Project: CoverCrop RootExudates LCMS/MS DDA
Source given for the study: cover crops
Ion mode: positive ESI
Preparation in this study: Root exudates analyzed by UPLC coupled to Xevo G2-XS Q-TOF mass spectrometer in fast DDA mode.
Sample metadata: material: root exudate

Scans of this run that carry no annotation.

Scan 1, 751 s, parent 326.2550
intense, >30%: 130.0806, 137.0300, 193.0784, 215.8949, 254.1503, 256.2621, 285.0968, 285.1176
moderate, 5-30%: 84.0795, 85.0622, 100.9784, 103.0947, 115.0534, 119.0911, 121.1037, 147.1206, 156.0103, 172.1714, 225.1606, 243.0271, 245.1642, 255.1962, 269.1174, 286.1001, 294.1647, 309.0836, 326.2576

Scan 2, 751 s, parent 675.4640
intense, >30%: 117.0970, 190.1284, 193.1168, 193.1358, 246.2213, 271.1984, 443.3111, 443.7803, 505.3563, 563.3365, 567.0274, 635.4503, 660.4628, 675.4697
moderate, 5-30%: 101.0555, 131.0701, 188.0358, 247.1514, 356.1649, 549.3241, 552.1706, 560.3653, 561.1866, 582.7042, 613.5182, 630.3484, 657.5037, 669.6606

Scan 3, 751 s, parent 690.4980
intense, >30%: 549.4854, 549.5052
moderate, 5-30%: 550.4831, 550.5015
faint, <5%: 137.1313, 144.0805, 205.1464, 302.0848, 381.1886, 424.9632, 630.7236

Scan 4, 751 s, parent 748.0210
intense, >30%: 115.0771, 123.0977, 147.0991, 147.1083, 205.1423, 216.9191, 220.9932, 235.1552, 237.1535, 252.1574, 252.1927, 317.2149, 337.1759, 354.1668, 387.2578, 431.2616, 448.2909, 478.8780, 526.3992, 531.1283, 573.3589, 573.3755, 620.7327, 627.3731, 635.4188, 680.9573, 703.4283, 736.4988

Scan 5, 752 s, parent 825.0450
intense, >30%: 825.0437
moderate, 5-30%: 186.1251, 474.8941, 705.4158, 707.4410, 781.5484
faint, <5%: 97.0641, 177.1105, 190.1355, 243.1293, 283.1657, 289.1349, 304.6729, 339.0197, 383.6902, 512.9290, 546.4025, 552.8341, 566.3448, 624.2806, 630.4993, 633.5640, 748.5531, 753.9595, 776.5640, 806.1816, 807.9925, 810.2711

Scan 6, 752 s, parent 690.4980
intense, >30%: 549.4761, 549.4959
moderate, 5-30%: 550.4938

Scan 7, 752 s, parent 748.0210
intense, >30%: 103.0365, 113.0492, 171.1166, 192.1348, 208.1325, 214.1351, 219.1676, 285.8315, 389.2670, 461.2857, 479.9084, 501.3101, 509.3841, 560.8456, 617.4949, 624.9495, 633.3259, 633.4440, 719.4911, 725.3195, 734.6467, 737.1161
moderate, 5-30%: 101.0925

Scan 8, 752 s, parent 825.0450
intense, >30%: 115.0756, 207.1403, 232.1390, 311.0423, 332.2149, 342.0147, 395.2535, 396.2266, 418.2780, 464.7859, 479.8568, 523.4938, 552.5387, 563.2338, 573.3714, 680.7409, 682.0184, 710.4684, 743.5399, 747.4777, 763.4882, 785.3254, 792.4970, 797.5422, 800.5831, 808.5903

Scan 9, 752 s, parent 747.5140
intense, >30%: 89.0573, 133.0870, 184.0724, 206.1310, 219.1785, 222.1479, 231.1597, 252.1602, 258.1572, 313.1157, 386.2058, 416.2776, 430.2820, 443.2557, 461.0341, 470.3260, 547.3352, 598.2255, 627.4055, 648.8885, 649.3736, 662.6718, 703.0729, 733.5644

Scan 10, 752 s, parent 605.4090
intense, >30%: 605.4003
moderate, 5-30%: 145.1109, 249.1824, 288.6891, 341.2093, 356.3476, 370.0683, 438.2433, 447.3860, 459.3246, 470.0861, 548.3284
faint, <5%: 133.0874, 207.1459, 295.0943, 299.1924, 303.1763, 323.1257, 375.2839, 379.0948, 397.0533, 408.2640, 458.2852, 479.8083, 577.3984, 586.7150

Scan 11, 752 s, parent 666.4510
intense, >30%: 131.0774, 666.4460
moderate, 5-30%: 89.0600, 98.9333, 101.0626, 108.0942, 111.1151, 230.1456, 264.1465, 302.3041, 317.1241, 384.1886, 399.1364, 421.2591, 450.3222, 498.3743, 505.3299, 517.3665, 524.4788, 531.1837, 537.5699, 545.3896, 579.4362, 583.3955, 594.3944, 601.3333, 637.9140, 639.7323

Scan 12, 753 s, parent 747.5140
intense, >30%: 115.0746, 133.0907, 194.1207, 195.0098, 207.1321, 219.1314, 250.1770, 278.2182, 281.1909, 305.7609, 365.2248, 445.2740, 446.2068, 475.2818, 535.2764, 541.2048, 547.8497, 563.3806, 575.4135, 598.9816, 601.7104, 687.4316, 707.2864
